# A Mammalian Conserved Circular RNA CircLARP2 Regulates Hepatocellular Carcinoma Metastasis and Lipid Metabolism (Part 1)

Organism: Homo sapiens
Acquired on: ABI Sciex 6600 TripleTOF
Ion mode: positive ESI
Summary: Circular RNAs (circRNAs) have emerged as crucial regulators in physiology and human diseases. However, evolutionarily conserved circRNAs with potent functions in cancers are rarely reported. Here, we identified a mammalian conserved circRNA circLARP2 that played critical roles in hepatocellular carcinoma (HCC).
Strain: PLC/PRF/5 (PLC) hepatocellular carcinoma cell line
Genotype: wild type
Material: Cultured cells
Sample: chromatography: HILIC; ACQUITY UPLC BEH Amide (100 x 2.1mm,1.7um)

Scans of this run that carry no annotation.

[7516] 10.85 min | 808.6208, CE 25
86.0968  137, 146.9815  353, 184.0729  999, 603.5336  125, 625.5151  396,
749.5073  260

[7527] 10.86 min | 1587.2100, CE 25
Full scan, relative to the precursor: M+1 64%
86.0967  34, 184.0728  999, 185.0764  66, 774.5987  55, 775.6022  49,
812.6140  53, 813.6177  58, 1587.2081  41

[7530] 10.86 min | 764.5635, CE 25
102.1279  999, 184.0729  871, 185.0765  137, 186.0775  138, 187.0807  32,
387.2885  105, 401.3042  102

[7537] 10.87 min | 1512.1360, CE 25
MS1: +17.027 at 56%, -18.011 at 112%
184.0729  999, 577.5176  45, 578.5217  31, 603.5339  37, 627.5333  37,
652.5373  37, 653.5460  48, 786.5990  76, 794.6047  89

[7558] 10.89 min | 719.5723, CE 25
83.0859  32, 95.0858  44, 184.0730  71, 577.5178  67, 578.5212  999

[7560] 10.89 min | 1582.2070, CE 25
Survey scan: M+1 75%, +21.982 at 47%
86.0968  34, 184.0728  999, 185.0764  64, 786.5989  41, 796.6178  71,
1582.2064  32

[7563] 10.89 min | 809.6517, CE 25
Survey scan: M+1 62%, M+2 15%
86.0968  36, 184.0728  999

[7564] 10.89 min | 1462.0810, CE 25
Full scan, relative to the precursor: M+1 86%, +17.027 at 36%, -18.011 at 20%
184.0730  37, 265.2520  53, 577.5175  868, 603.5331  999

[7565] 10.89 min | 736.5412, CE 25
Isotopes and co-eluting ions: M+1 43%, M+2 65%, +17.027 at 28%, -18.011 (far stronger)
86.0967  48, 184.0729  999, 185.0765  325, 186.0774  203, 264.2684  57

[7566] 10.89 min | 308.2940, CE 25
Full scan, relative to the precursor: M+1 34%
308.2939  999

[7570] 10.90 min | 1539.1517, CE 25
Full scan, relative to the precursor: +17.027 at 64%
184.0729  999, 185.0764  75, 680.5677  34, 820.6188  76, 821.6224  82

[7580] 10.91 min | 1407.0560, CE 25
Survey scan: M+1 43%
95.0857  51, 265.2520  61, 311.2571  65, 325.2730  328, 326.2764  112,
339.2889  91, 364.2603  116, 577.5176  999, 578.5212  886, 603.5333  512

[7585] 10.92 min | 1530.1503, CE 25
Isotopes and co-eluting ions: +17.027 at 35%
184.0729  999, 786.5986  112, 812.6165  85

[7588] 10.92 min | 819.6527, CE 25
86.0968  40, 184.0728  999, 185.0764  87

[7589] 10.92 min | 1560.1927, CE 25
86.0968  35, 184.0728  999, 774.5989  122, 786.5984  122, 1560.1912  44

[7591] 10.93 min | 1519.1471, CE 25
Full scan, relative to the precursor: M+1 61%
184.0728  999, 185.0764  61, 774.5988  91, 775.6018  92

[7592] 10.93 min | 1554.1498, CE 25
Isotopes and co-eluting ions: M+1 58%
86.0967  31, 184.0728  999, 786.5984  159

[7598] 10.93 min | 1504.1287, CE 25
184.0729  999, 718.5727  58, 760.5835  34, 786.5987  172

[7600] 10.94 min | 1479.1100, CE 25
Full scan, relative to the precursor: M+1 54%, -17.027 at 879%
184.0729  999, 185.0765  66, 718.5731  35, 719.5760  33, 760.5837  105,
761.5867  109

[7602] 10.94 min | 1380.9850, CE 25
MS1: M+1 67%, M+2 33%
184.0729  46, 577.5173  999

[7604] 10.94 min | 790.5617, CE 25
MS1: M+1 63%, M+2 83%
120.9660  77, 164.0079  164, 184.0728  999, 185.0764  172, 186.0774  171,
187.0808  39, 605.5487  406, 627.5334  48, 649.5151  317, 747.4921  105

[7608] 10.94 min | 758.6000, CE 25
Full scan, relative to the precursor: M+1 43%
86.0968  34, 184.0728  999, 758.6000  37

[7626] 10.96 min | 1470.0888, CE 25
184.0729  239, 186.0757  100, 204.0863  244, 205.0897  71, 264.2679  81,
363.2885  489, 364.2596  129, 577.5176  369, 603.5333  999, 611.5394  75

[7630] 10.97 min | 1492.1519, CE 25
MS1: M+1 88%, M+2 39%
184.0728  999, 718.5728  102, 774.5990  144, 1492.1649  42

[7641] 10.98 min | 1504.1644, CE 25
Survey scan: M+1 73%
86.0968  30, 184.0728  999, 718.5729  96, 760.5839  31, 786.5988  117,
1504.1656  35

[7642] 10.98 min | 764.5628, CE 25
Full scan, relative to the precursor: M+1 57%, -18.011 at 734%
81.0703  43, 93.0701  42, 95.0859  43, 102.1279  999, 184.0730  290,
185.0767  59, 186.0774  65, 361.2722  70, 378.2758  156, 387.2885  537

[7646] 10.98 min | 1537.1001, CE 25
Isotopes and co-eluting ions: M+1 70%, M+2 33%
95.0858  39, 184.0730  199, 203.1792  52, 341.3044  384, 342.3079  131,
627.5330  999, 628.5363  895

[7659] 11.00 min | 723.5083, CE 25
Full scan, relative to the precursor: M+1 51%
184.0729  999, 185.0765  485, 186.0775  620, 187.0807  170, 495.2650  387,
551.3274  413, 603.5339  258, 607.3901  331, 625.5150  447, 663.4525  161

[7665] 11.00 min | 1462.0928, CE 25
184.0729  999, 577.5179  239, 603.5336  282, 718.5729  155, 744.5883  89

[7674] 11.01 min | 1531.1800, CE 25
86.0968  33, 184.0728  999, 185.0765  65, 786.5991  48, 787.6027  51

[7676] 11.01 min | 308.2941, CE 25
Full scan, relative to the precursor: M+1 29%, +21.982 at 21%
308.2939  999

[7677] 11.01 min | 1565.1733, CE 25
86.0968  34, 184.0729  999, 185.0765  63, 820.6196  60, 821.6230  68

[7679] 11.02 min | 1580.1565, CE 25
86.0968  32, 184.0729  999, 812.6178  40, 820.6190  43

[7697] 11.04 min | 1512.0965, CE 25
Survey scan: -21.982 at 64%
95.0858  35, 184.0729  966, 265.2521  43, 341.3044  228, 603.5334  999,
627.5332  845, 653.5495  44, 718.5734  50, 744.5869  156, 768.5572  54

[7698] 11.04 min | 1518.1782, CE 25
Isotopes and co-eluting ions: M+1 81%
86.0968  31, 184.0728  999, 744.5886  96, 774.5991  123, 1518.1810  38

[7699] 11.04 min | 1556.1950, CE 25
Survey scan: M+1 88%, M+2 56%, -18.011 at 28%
86.0968  35, 184.0728  999, 744.5883  78, 812.6147  101

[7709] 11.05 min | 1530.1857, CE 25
86.0968  33, 184.0728  999, 718.5731  31, 744.5886  71, 786.5988  84,
812.6146  34, 1530.1813  35

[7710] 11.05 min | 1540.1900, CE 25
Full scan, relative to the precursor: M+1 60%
86.0968  38, 184.0729  999, 185.0765  43, 744.5889  45, 796.6151  90

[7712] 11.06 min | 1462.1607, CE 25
86.0968  32, 184.0728  999, 718.5728  120, 744.5882  116, 1462.1541  38

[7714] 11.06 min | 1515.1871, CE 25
86.0968  36, 184.0727  999, 185.0764  66, 744.5886  49, 745.5920  48,
770.6040  59, 771.6075  63

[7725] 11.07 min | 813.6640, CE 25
86.0968  39, 184.0729  999, 185.0765  125

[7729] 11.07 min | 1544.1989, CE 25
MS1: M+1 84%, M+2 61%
86.0968  37, 184.0728  999, 744.5887  72, 770.6041  34, 774.5990  33,
800.6144  78, 1544.1962  35

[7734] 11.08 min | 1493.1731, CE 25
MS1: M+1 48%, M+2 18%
86.0968  34, 184.0728  999, 185.0764  95, 718.5732  40, 719.5767  39,
774.5994  41, 775.6026  45, 1493.1718  43

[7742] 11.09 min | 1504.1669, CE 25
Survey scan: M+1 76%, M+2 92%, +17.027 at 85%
86.0968  33, 184.0728  999, 744.5885  109, 760.5836  116, 1504.1660  43

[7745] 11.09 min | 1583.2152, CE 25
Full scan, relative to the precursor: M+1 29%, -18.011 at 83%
86.0968  40, 184.0728  999, 185.0764  67, 839.6331  31, 1583.2131  34

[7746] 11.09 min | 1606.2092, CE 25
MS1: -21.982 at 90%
86.0968  41, 184.0729  999, 794.6036  61, 812.6140  64, 862.6303  30

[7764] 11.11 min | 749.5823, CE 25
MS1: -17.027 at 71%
86.0968  37, 184.0728  999, 185.0764  249, 186.0774  143

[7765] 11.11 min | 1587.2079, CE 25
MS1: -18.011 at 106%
86.0968  39, 184.0728  999, 185.0764  66, 774.5992  53, 775.6021  50,
812.6140  50, 813.6175  53, 1587.2089  35

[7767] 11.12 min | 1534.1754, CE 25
86.0968  41, 184.0728  999, 185.0765  58, 760.5840  61, 774.5989  64,
1534.1840  46

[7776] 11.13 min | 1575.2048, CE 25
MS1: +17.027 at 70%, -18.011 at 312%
86.0968  40, 184.0728  999, 185.0765  65, 774.5992  60, 775.6027  58,
800.6146  59, 801.6179  59, 1575.2117  35

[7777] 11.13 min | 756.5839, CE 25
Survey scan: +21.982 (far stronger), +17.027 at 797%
86.0968  41, 184.0729  999, 615.5336  48

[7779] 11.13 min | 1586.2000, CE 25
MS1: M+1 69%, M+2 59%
86.0968  39, 184.0729  999, 774.5993  98, 812.6146  95, 1586.2081  42

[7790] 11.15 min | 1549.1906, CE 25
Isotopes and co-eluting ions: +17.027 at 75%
86.0968  37, 184.0728  999, 185.0765  85, 774.5992  98, 775.6025  93,
1549.1987  36

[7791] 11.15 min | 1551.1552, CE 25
86.0968  33, 184.0729  999, 185.0764  100, 385.2729  38, 774.5994  101,
775.6024  116, 776.6057  30

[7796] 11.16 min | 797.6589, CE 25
86.0968  42, 184.0729  999, 185.0765  85, 186.0774  34

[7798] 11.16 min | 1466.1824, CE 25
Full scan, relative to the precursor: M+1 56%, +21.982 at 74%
86.0968  32, 184.0728  999, 185.0764  41, 720.5886  95, 746.6033  89,
1466.1832  42

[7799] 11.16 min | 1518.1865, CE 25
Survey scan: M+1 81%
86.0968  35, 184.0728  999, 185.0764  41, 744.5881  84, 774.5990  91,
1518.1881  40

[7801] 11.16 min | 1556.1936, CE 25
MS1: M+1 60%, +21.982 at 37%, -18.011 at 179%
86.0968  38, 184.0728  999, 744.5885  71, 812.6143  78, 1556.1974  31

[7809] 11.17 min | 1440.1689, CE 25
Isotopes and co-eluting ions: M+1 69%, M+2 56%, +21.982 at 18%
86.0968  31, 184.0728  999, 720.5887  232, 1440.1687  49

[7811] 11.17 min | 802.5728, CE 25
86.0968  34, 184.0729  999, 185.0765  243, 186.0775  88, 385.2726  54

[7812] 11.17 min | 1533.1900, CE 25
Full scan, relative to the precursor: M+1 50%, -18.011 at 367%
86.0968  37, 184.0729  999, 185.0765  74, 720.5891  31, 746.6036  40,
747.6074  38, 1533.1973  42

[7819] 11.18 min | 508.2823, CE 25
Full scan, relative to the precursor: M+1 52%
86.0968  48, 104.1071  999, 184.0729  128, 252.2680  53, 508.2801  99

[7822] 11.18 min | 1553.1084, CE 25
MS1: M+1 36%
93.0702  47, 184.0729  583, 185.0766  56, 307.2989  64, 385.2727  999,
386.2763  371, 392.2914  419, 393.2949  119, 635.5389  67, 636.5414  62

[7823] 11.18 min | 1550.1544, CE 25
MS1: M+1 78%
86.0968  33, 184.0729  999, 185.0765  87, 186.0774  30, 774.5994  137,
775.6027  44

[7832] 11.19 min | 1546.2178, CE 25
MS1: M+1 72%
86.0968  35, 184.0728  999, 746.6039  107, 800.6142  63, 1546.2101  32

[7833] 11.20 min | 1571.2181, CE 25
86.0968  38, 184.0728  999, 185.0764  69, 770.6041  49, 771.6075  46,
800.6146  49, 801.6185  52, 1571.2173  35

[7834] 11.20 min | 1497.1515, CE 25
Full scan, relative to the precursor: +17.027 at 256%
184.0729  999, 185.0765  129, 186.0774  55, 720.5891  68, 721.5923  71

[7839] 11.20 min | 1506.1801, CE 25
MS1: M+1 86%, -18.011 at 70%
86.0968  35, 184.0728  999, 746.6039  110, 760.5844  62, 1506.1820  37

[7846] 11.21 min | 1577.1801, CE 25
86.0968  34, 184.0728  999, 185.0764  90, 800.6154  82, 801.6186  87

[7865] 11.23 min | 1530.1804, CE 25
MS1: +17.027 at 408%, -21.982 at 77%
86.0968  57, 184.0729  999, 198.0887  42, 746.6038  43, 760.5846  34,
770.6027  35, 784.6003  39, 1530.1931  40

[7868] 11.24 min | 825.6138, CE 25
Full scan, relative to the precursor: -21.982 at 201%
86.0968  38, 184.0729  999, 185.0765  148, 186.0773  32, 825.6216  67

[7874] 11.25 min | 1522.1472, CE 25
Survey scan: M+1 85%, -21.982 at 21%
86.0968  33, 184.0729  999, 185.0766  93, 746.6042  103, 747.6077  50,
748.6113  31

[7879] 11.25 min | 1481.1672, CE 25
86.0967  33, 184.0729  999, 185.0765  102, 720.5877  35, 721.5918  35,
746.6044  31, 747.6077  46, 1481.1746  50

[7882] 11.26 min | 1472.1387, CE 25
184.0729  999, 746.6038  227

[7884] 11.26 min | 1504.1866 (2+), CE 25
86.0968  87, 184.0729  999, 198.0886  126, 746.6040  97, 758.0906  55,
758.5870  77, 760.5887  53, 1130.8929  67, 1131.3870  70, 1504.1722  196

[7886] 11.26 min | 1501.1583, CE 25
86.0968  86, 146.9816  60, 184.0730  999, 185.0766  96, 709.5131  119,
710.5165  74, 746.6025  48, 747.6073  59, 768.5857  148, 769.5904  106

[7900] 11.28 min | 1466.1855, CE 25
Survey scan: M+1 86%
86.0968  32, 184.0729  999, 720.5889  119, 746.6042  122, 1466.1851  46

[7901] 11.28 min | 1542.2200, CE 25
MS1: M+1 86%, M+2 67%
86.0968  45, 184.0728  999, 746.6044  72, 772.6196  35, 796.6179  73,
1542.2162  32

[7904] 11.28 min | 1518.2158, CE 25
86.0968  36, 184.0728  999, 746.6039  103, 772.6191  103, 1518.2151  36

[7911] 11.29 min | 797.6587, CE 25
86.0968  36, 184.0729  999, 185.0764  116

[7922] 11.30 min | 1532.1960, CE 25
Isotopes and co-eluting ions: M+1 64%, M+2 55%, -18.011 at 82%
86.0968  44, 184.0729  999, 746.6042  89, 772.6198  40, 786.5991  51,
1532.1960  39

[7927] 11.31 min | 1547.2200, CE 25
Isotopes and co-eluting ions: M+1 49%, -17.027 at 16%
86.0968  40, 184.0729  999, 185.0765  81, 746.6040  62, 747.6075  58,
800.6147  31, 801.6177  36, 1547.2190  43

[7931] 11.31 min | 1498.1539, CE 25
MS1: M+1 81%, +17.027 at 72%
86.0968  31, 184.0729  999, 185.0765  45, 746.6041  171

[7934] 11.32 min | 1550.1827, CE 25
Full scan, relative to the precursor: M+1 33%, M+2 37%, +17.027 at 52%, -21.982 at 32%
86.0968  55, 184.0729  999, 185.0764  66, 198.0885  33, 746.6044  50,
768.5870  36, 772.6192  105

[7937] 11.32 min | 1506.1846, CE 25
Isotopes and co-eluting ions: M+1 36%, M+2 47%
86.0968  34, 184.0729  999, 746.6041  121, 760.5844  71, 1506.1844  44

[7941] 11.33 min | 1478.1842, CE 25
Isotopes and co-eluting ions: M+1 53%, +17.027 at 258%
86.0968  31, 184.0729  999, 732.5876  73, 746.6041  162, 1478.1832  43

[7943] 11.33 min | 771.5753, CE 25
86.0968  37, 184.0729  999, 185.0765  126

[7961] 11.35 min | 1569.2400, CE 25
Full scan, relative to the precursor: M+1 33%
86.0968  47, 184.0728  999, 185.0765  63, 772.6198  33, 773.6235  31,
796.6187  32, 797.6230  33, 823.6375  32, 1569.2329  34

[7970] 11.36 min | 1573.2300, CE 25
86.0968  48, 184.0729  999, 185.0765  68, 746.6053  32, 772.6202  47,
773.6230  47, 1573.2303  41

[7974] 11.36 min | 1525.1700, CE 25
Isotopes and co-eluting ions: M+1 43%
86.0968  52, 184.0729  999, 185.0764  69, 198.0887  31, 746.6049  99,
747.6083  94

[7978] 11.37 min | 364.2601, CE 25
266.2836  830, 364.2599  999

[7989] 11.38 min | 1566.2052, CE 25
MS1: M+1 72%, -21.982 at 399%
86.0968  61, 146.9816  33, 184.0729  999, 735.5283  68, 770.6035  35,
772.6191  50, 794.6015  105, 796.6176  64

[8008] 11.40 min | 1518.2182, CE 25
86.0968  36, 184.0728  999, 746.6044  111, 772.6195  110, 1518.2141  45

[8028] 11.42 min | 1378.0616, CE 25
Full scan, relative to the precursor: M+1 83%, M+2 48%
95.0859  45, 279.2675  75, 285.2417  56, 313.2729  999, 339.2888  522,
364.2603  436, 390.2759  124, 535.5077  83, 561.5227  109, 702.5418  35

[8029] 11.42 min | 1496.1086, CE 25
86.0968  60, 146.9816  51, 184.0730  503, 185.0765  69, 313.2733  92,
339.2888  144, 364.2604  55, 653.5490  999, 735.5276  184, 794.5990  287

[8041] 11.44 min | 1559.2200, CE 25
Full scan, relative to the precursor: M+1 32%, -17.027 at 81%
86.0968  35, 184.0729  999, 185.0766  64, 746.6050  57, 747.6079  51,
812.6153  30, 813.6181  33, 1559.2141  41

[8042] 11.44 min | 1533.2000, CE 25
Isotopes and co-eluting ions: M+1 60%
86.0968  35, 184.0729  999, 185.0765  73, 772.6211  30, 773.6224  36,
1533.2054  41

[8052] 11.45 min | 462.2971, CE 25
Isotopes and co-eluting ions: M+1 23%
111.1169  75, 155.0103  981, 180.0418  107, 247.2422  108, 253.7396  85,
265.2525  507, 308.2936  442, 419.2556  240, 444.2867  104, 462.2946  999

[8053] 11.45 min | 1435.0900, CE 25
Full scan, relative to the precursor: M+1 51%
95.0858  45, 184.0729  189, 313.2729  142, 314.2763  45, 339.2886  372,
340.2921  132, 364.2602  134, 390.2758  49, 591.5330  999, 592.5364  905

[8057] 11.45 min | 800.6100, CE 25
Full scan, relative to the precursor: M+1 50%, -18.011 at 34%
184.0728  999, 800.6160  75

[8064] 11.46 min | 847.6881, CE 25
86.0968  37, 184.0729  999, 185.0765  98

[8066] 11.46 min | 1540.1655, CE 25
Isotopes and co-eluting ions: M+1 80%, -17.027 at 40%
86.0968  30, 184.0729  999, 629.5488  127, 812.6148  35, 838.6337  98

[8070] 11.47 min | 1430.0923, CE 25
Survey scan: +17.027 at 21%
95.0858  35, 313.2730  104, 339.2885  999, 364.2602  145, 390.2758  259,
561.5231  58, 587.5385  76

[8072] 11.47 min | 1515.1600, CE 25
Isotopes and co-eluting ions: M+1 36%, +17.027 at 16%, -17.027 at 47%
184.0729  999, 185.0765  66, 812.6146  105, 813.6184  125

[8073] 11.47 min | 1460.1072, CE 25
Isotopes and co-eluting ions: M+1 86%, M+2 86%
95.0858  45, 184.0729  740, 313.2731  62, 339.2887  436, 364.2600  94,
390.2761  83, 561.5237  42, 591.5334  385, 617.5488  999, 758.6019  180

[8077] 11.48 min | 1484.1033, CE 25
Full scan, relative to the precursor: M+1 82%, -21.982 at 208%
95.0858  44, 184.0730  195, 203.1792  40, 339.2887  80, 361.2728  373,
392.2914  204, 591.5331  999, 611.5400  51, 641.5496  184, 782.5775  56

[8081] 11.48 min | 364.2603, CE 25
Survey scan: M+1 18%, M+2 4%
266.2836  743, 364.2601  999

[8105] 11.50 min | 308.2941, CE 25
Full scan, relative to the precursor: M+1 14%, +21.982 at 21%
308.2940  999

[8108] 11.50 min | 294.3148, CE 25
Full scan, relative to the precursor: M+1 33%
84.0812  14, 294.3145  999

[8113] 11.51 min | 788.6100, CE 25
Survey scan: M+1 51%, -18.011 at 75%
184.0729  999, 788.6146  66

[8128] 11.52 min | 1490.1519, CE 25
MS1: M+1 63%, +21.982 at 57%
184.0729  999, 591.5332  42, 617.5491  54, 788.6148  172

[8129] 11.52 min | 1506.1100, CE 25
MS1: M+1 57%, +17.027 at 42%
184.0729  999, 339.2888  254, 361.2729  182, 362.2763  117, 387.2885  334,
390.2758  91, 392.2915  208, 393.2947  56, 637.5538  43, 746.6045  53

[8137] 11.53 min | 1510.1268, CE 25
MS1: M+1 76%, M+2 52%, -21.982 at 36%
184.0730  999, 339.2889  98, 361.2729  167, 387.2886  193, 392.2915  150,
591.5336  306, 617.5491  512, 641.5488  117, 667.5659  80, 758.6019  82

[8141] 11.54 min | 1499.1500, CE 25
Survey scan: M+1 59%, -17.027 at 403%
184.0729  999, 185.0765  76, 339.2888  189, 340.2918  54, 390.2752  59,
629.5493  287, 630.5525  268, 655.5645  79, 656.5687  77, 746.6135  52

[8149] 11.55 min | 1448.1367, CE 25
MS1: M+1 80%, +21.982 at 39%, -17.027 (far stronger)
184.0729  999, 339.2888  35, 603.5328  35, 604.5366  57, 746.6049  200

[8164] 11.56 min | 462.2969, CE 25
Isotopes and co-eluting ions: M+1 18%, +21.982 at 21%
81.0703  142, 119.1488  118, 155.0102  999, 200.2573  144, 265.2523  526,
278.2996  138, 308.2940  375, 419.2550  165, 462.2950  819

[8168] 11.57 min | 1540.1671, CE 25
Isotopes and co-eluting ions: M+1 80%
184.0729  999, 762.5989  40, 788.6147  172

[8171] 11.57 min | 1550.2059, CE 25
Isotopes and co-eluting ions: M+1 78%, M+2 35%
86.0968  35, 184.0728  999, 762.5992  98, 788.6146  96, 1550.2076  42
